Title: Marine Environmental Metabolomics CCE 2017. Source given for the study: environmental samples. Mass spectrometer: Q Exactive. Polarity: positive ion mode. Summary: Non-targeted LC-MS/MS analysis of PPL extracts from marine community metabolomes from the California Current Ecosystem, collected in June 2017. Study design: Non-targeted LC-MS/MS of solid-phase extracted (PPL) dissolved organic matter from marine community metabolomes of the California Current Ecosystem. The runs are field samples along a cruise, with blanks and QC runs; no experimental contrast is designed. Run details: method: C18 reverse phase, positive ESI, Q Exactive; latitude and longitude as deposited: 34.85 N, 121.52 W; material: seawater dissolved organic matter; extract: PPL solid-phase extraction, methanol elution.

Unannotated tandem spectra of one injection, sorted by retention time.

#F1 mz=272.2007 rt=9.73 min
132.0812 1
158.0965 1
172.1124 1
174.1279 21
197.1327 1
199.1357 14
200.1442 1
214.1593 29
215.1672 7
272.2008 100

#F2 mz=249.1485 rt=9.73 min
81.0702 5
95.0856 4
113.0235 8
121.1013 18
123.0807 4
137.1326 5
175.0756 9
179.0705 41
189.1275 7
193.0863 7
203.1432 6
213.1278 8
231.1383 100
249.1487 83

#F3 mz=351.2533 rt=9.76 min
81.0701 31
93.0700 36
95.0856 36
105.0700 38
119.0857 39
121.1013 42
133.1013 36
135.1169 30
147.1170 43
161.1327 76
175.1483 52
241.1953 71
259.2057 100
351.2535 77

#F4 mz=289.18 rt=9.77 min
91.0544 14
105.0700 14
109.0649 14
119.0860 16
145.1015 14
157.1015 13
171.1172 20
173.0963 14
189.1276 24
229.1584 19
231.1380 33
243.1749 13
271.1696 39
289.1799 100

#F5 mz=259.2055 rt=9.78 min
95.0856 17
105.0700 39
119.0855 26
131.0859 20
133.1014 19
145.1013 19
157.1011 19
159.1171 24
161.1327 18
171.1169 31
175.1482 35
199.1491 24
241.1955 57
259.2058 100

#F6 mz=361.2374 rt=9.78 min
75.0444 27
81.0701 9
95.0857 8
105.0700 9
107.0857 9
109.0651 7
133.1015 7
135.0804 7
145.1014 8
159.1172 17
161.0965 8
195.1016 8
251.1645 28
361.2376 100

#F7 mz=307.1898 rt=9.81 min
113.0961 8
119.0856 7
135.0803 8
145.1018 8
155.1069 9
159.1173 7
161.0964 18
203.1435 26
205.1226 39
231.1383 11
249.1487 41
261.1851 61
289.1800 27
307.1880 100

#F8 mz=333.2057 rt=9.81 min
95.0857 12
107.0857 18
109.1012 14
119.0858 16
121.1016 13
123.0804 12
149.0965 28
151.0757 17
189.1277 17
231.1380 12
249.1483 13
287.1999 15
315.1952 33
333.2050 100

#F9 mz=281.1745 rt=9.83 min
93.0701 9
107.0858 9
119.0859 7
133.1013 8
135.1169 9
157.1016 7
179.0706 21
193.0861 24
199.1484 10
217.1587 9
235.1697 17
245.1536 7
263.1642 100
281.1745 86

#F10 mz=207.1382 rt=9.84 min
81.0702 5
85.0286 100
111.0442 10
115.9643 11
123.1170 62
137.0600 12
147.1169 5
149.0963 5
151.0755 8
161.1328 6
165.1276 31
183.1019 11
189.1278 6
207.1384 47

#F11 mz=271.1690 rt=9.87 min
83.0494 19
117.0547 11
155.0106 24
161.0964 22
169.1015 9
171.1170 27
173.0965 29
183.1176 13
185.1327 26
187.1123 20
211.1484 10
225.1639 8
253.1591 11
271.1691 100

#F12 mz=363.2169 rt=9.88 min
81.0702 21
95.0858 48
107.0858 20
109.1013 29
119.0858 24
133.1014 20
135.0804 38
175.0758 19
177.0914 100
179.1067 20
203.0705 85
221.0812 72
331.1913 43
363.2191 24

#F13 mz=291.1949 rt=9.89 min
109.0650 4
113.0599 3
123.0806 6
127.0756 3
135.0806 11
151.0756 5
163.0758 3
173.1330 3
191.1433 100
215.1435 3
233.1541 4
273.1849 5
291.1951 22

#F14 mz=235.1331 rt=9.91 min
79.0545 20
97.0649 24
105.0700 17
107.0856 99
109.1013 19
119.0859 19
133.1010 30
139.1120 54
175.1120 93
175.1482 23
189.1278 18
191.1436 26
217.1593 25
235.1329 100

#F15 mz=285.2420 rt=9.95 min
81.0702 17
83.0859 7
85.1014 19
89.0600 4
95.0857 27
97.1014 6
103.0753 5
109.1015 13
111.1169 5
123.1168 7
137.1327 4
211.2058 6
229.2166 9
285.2426 100

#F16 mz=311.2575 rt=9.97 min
79.0545 9
81.0701 26
83.0857 22
93.0699 14
95.0856 25
97.1013 18
107.0858 12
109.1015 12
111.1171 6
121.1014 24
135.1169 18
142.9387 12
149.1328 7
311.2578 100

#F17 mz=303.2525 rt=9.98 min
81.0703 52
83.0858 23
85.1013 57
95.0493 23
95.0857 100
97.1013 29
109.1014 54
121.1013 24
123.1171 30
145.1014 24
211.2063 38
257.1906 23
285.1848 42
285.2432 92

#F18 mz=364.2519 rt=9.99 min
79.0546 3
81.0701 4
82.0654 17
83.0857 6
93.0702 5
95.0858 5
96.0810 6
124.0065 5
138.0220 6
150.0221 13
264.2686 66
346.2418 100

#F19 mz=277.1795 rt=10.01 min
147.0442 73
165.0549 100
203.1068 20
221.1176 51
259.1694 7
277.1795 7

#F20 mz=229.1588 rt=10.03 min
81.0702 13
95.0856 6
107.0856 4
121.0651 23
121.1014 5
135.0804 5
147.0806 100
151.0391 4
159.0809 6
173.0963 30
187.1122 4
211.1268 5
211.1493 4
229.1593 27

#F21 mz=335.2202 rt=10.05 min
81.0702 14
93.0699 12
95.0856 15
107.0857 17
109.1013 12
119.0857 12
121.1012 15
123.1170 13
133.1012 12
135.0809 13
145.1013 14
147.1170 14
317.2120 18
335.2198 100

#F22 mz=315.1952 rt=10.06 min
81.0702 13
93.0700 20
95.0494 13
95.0856 12
105.0700 14
107.0856 12
119.0859 17
133.1014 15
145.1013 12
171.1171 13
173.1331 13
201.1269 13
297.1845 26
315.1950 100

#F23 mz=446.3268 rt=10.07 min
98.0965 100
150.1279 3
210.1492 27
228.1597 17
410.3066 11
428.3165 40
446.3267 71

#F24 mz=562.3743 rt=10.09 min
86.0966 4
104.1071 100
132.1021 23
178.1072 6
562.3752 81

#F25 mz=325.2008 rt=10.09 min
111.0443 5
153.0548 7
181.0499 5
191.1070 5
209.1175 100
237.1124 95
251.1270 3
269.1384 20
293.1743 8

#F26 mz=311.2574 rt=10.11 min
81.0701 28
83.0857 25
93.0700 17
95.0856 25
97.0650 8
97.1013 19
107.0856 13
109.1013 13
121.1013 20
123.1166 9
135.1169 16
149.1331 9
237.2213 10
311.2577 100

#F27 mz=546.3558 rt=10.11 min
86.0966 10
124.9999 5
184.0736 100
236.1496 5

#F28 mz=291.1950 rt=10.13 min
85.1013 11
89.0600 14
95.0856 12
107.0857 15
109.1015 11
119.0858 12
131.0857 10
147.1173 10
149.0964 10
161.1330 14
191.1431 14
249.1853 57
273.1852 25
291.1949 100

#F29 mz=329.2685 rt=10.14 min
79.0546 41
81.0702 99
83.0858 47
93.0702 67
95.0858 79
107.0854 65
109.1017 81
121.1014 100
135.1172 70
149.0965 63
219.2113 49
237.2218 45
311.1996 59
311.2587 50

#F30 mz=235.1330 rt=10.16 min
95.0858 7
107.0858 7
119.0859 9
121.1015 12
133.0650 11
133.1013 9
175.0755 14
175.1116 11
175.1479 10
179.1066 8
189.1642 7
217.1228 100
217.1579 7
235.1326 47
